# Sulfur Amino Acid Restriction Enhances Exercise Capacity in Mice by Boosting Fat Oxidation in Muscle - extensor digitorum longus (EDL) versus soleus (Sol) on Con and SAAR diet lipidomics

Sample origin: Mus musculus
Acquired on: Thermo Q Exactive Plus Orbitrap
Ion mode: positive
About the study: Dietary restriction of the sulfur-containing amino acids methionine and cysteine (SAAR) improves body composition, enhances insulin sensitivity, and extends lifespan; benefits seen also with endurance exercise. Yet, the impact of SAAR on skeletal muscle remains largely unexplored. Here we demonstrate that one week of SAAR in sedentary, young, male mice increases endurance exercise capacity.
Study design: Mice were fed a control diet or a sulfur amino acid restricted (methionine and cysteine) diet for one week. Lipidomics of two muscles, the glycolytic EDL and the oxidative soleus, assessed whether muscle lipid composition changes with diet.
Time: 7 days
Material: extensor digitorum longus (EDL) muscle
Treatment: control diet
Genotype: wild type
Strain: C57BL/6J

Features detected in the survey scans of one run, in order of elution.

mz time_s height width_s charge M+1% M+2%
413.265 820 4.6e5 11 1 32 -
647.502 820 4.5e5 7 1 64 -
905.637 820 4.5e5 7 - - -
818.732 820 4.4e5 8 1 44 18
423.361 820 3.0e5 11 - - -
760.674 820 2.9e5 10 - - -
663.452 820 2.8e5 13 1 52 -
762.600 820 2.6e5 8 - - -
747.599 820 2.6e5 8 - - -
360.323 820 2.4e5 7 - - -
744.678 820 2.4e5 13 - - -
985.881 820 2.4e5 7 - - -
981.858 820 2.3e5 11 1 69 -
725.608 820 2.2e5 11 - - -
464.373 820 2.1e5 8 - - -
436.341 820 1.9e5 8 - - -
423.419 821 3.2e5 14 1 41 -
385.345 821 2.7e5 6 - - -
742.573 821 2.6e5 6 - - -
718.617 821 2.1e5 11 - - -
694.458 822 7.2e5 8 1 63 -
713.655 822 3.4e5 7 - - -
690.506 824 9.9e5 8 1 37 -
817.556 824 6.9e5 17 2 83 -
844.526 824 6.2e5 11 1 47 -
690.541 824 4.4e5 8 1 48 -
808.298 825 1.1e6 14 1 28 -
893.671 825 3.5e5 10 - - -
864.621 825 3.5e5 11 - - -
808.765 825 3.0e5 6 - - -
806.907 825 2.2e5 6 - - -
923.685 826 7.7e5 14 1 69 34
807.313 828 1.3e6 11 1 55 22
879.658 828 4.9e5 17 1 76 -
757.901 828 4.9e5 15 1 70 -
807.293 831 1.4e6 18 - - -
759.229 831 4.7e5 17 1 61 -
806.304 831 4.0e5 11 - - -
794.060 831 3.6e5 15 - - -
764.556 831 2.4e5 10 1 47 -
